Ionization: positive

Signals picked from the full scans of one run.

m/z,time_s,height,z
101.073,719,1.6e1,-
101.011,719,9.1e0,-
327.259,719,7.1e0,-
396.337,720,3.0e1,-
115.966,720,2.0e1,-
352.308,720,1.2e1,-
533.387,720,5.1e0,-
139.991,721,4.4e1,-
380.339,721,3.0e1,-
102.099,721,1.2e1,-
108.971,721,4.5e0,-
158.965,721,3.6e1,-
113.020,721,1.9e1,-
313.908,721,9.1e0,-
182.980,722,4.4e1,-
379.312,722,3.2e1,-
454.375,722,2.9e1,-
100.960,722,6.1e0,-
182.190,722,5.1e0,-
366.329,723,3.0e1,-
572.449,723,8.1e0,-
100.013,724,1.1e1,-
100.017,724,1.3e1,-
114.977,724,5.1e0,-
424.364,725,2.0e1,-
145.962,725,1.8e1,-
141.001,725,1.7e1,-
156.995,725,1.1e1,-
159.974,725,8.1e0,-
180.993,725,6.1e0,-
143.964,725,3.6e1,-
440.367,726,2.8e1,-
102.131,726,9.1e0,-
113.018,726,2.2e1,-
349.293,726,1.6e1,-
130.970,726,1.6e1,-
140.960,726,1.4e1,-
572.428,726,6.1e0,-
371.281,727,1.9e1,-
201.013,727,1.4e1,-
579.293,727,1.3e1,-
125.965,727,1.0e1,-
114.015,727,5.8e0,-
357.270,728,3.9e1,-
101.509,728,9.1e0,-
184.990,728,4.1e1,-
410.351,728,2.8e1,-
313.249,728,1.5e1,-
112.970,728,9.1e0,-
159.968,728,8.1e0,-
484.384,729,2.4e1,-
113.023,729,2.1e1,-
146.982,729,6.1e0,-
393.325,729,1.1e1,-
141.000,730,2.3e1,-
277.190,730,1.2e1,-
102.034,730,7.1e0,-
153.954,730,4.7e0,-
223.994,731,2.5e1,-
138.985,731,1.0e1,-
128.956,731,1.9e1,-
156.994,731,1.4e1,-
459.325,731,9.1e0,-
402.284,731,7.1e0,-
380.342,732,2.7e1,-
523.371,732,2.7e1,-
498.410,732,1.0e1,-
163.987,732,8.1e0,-
401.295,732,3.8e1,-
396.342,732,2.5e1,-
241.888,732,2.0e1,-
111.982,732,8.5e0,-
488.350,732,7.1e0,-
224.988,732,6.1e0,-
366.328,733,2.5e1,-
579.305,733,1.1e1,-
140.955,733,1.2e1,-
155.969,734,6.1e0,-
112.951,734,5.5e0,-
101.072,735,1.6e1,-
381.353,735,7.1e0,-
124.964,735,5.1e0,-
143.965,736,3.7e1,-
101.963,736,6.1e0,-
165.989,736,2.1e1,-
109.519,736,5.1e0,-
101.511,737,1.2e1,-
109.024,737,6.1e0,-
522.370,738,4.5e1,-
497.347,738,3.1e1,-
128.957,738,1.9e1,-
102.098,738,1.2e1,-
130.971,738,1.1e1,-
155.001,739,1.9e1,-
195.997,739,7.6e0,-
149.991,739,7.1e0,-
137.973,739,1.5e1,-
101.014,739,1.3e1,-
115.969,740,2.8e1,-
113.021,740,2.0e1,-
223.990,740,1.7e1,-
243.894,740,1.5e1,-
114.020,740,9.1e0,-
158.970,741,3.2e1,-
140.996,741,2.0e1,-
480.331,741,9.1e0,-
110.979,741,7.1e0,-
128.952,742,1.4e1,-
101.010,742,1.0e1,-
201.006,743,1.5e1,-
108.964,743,8.0e0,-
110.525,743,5.1e0,-
109.519,744,5.1e0,-
165.990,745,2.1e1,-
101.508,745,1.1e1,-
130.969,745,1.1e1,-
102.099,745,1.0e1,-
124.954,745,8.6e0,-
433.247,745,8.1e0,-
272.893,745,5.1e0,-
600.483,746,7.1e0,-
371.280,746,7.1e0,-
205.195,746,6.1e0,-
102.511,747,6.1e0,-
256.927,747,5.1e0,-
142.999,748,1.4e1,-
126.968,748,6.1e0,-
102.128,749,6.1e0,-
141.002,749,2.9e1,-
276.065,749,7.1e0,-
124.964,750,1.1e1,-
113.968,750,4.3e1,-
556.460,750,8.1e0,-
130.975,751,1.1e1,-
114.015,751,8.1e0,-
335.274,751,1.4e1,-
137.971,751,1.4e1,-
125.970,751,1.2e1,-
101.011,751,8.1e0,-
117.963,752,1.8e1,-
113.015,752,2.2e1,-
159.976,752,9.1e0,-
108.961,752,8.1e0,-
239.901,752,5.1e0,-
100.017,753,1.3e1,-
144.991,753,1.1e1,-
169.986,753,8.1e0,-
128.958,753,2.0e1,-
137.966,753,1.7e1,-
512.419,753,1.7e1,-
130.970,753,1.2e1,-
178.994,753,1.2e1,-
130.007,753,5.1e0,-
243.888,754,1.7e1,-
125.967,754,1.1e1,-
167.986,754,6.6e0,-
102.090,754,8.1e0,-
102.507,754,5.1e0,-
101.074,755,1.3e1,-
101.508,755,1.0e1,-
112.519,755,2.5e1,-
196.004,755,9.8e0,-
522.360,756,3.3e1,1
223.996,756,2.1e1,-
108.966,756,9.1e0,-
241.886,757,1.8e1,-
102.130,758,9.4e0,-
112.522,758,2.6e1,-
165.992,758,2.3e1,-
154.968,758,2.0e1,-
195.997,758,1.1e1,-
108.024,758,7.1e0,-
178.998,759,1.1e1,-
143.965,759,4.0e1,-
128.956,759,2.6e1,-
142.994,759,1.3e1,-
149.027,760,3.0e1,-
130.014,760,5.1e0,-
185.988,760,6.1e0,-
178.991,761,1.2e1,-
430.328,761,9.0e0,-
455.106,761,5.1e0,-
243.895,762,2.0e1,-
145.958,762,1.7e1,-
128.959,762,1.6e1,-
451.363,762,1.2e1,-
161.976,762,5.1e0,-
256.923,763,6.1e0,-
142.963,763,5.6e0,-
337.285,764,4.2e1,-
101.010,764,8.1e0,-
531.285,764,8.1e0,-
429.326,764,2.4e1,-
140.958,764,1.6e1,-
130.966,764,9.4e0,-
213.890,764,8.1e0,-
158.966,765,2.8e1,-
110.020,766,3.7e1,-
223.997,766,2.2e1,-
168.000,766,6.1e0,-
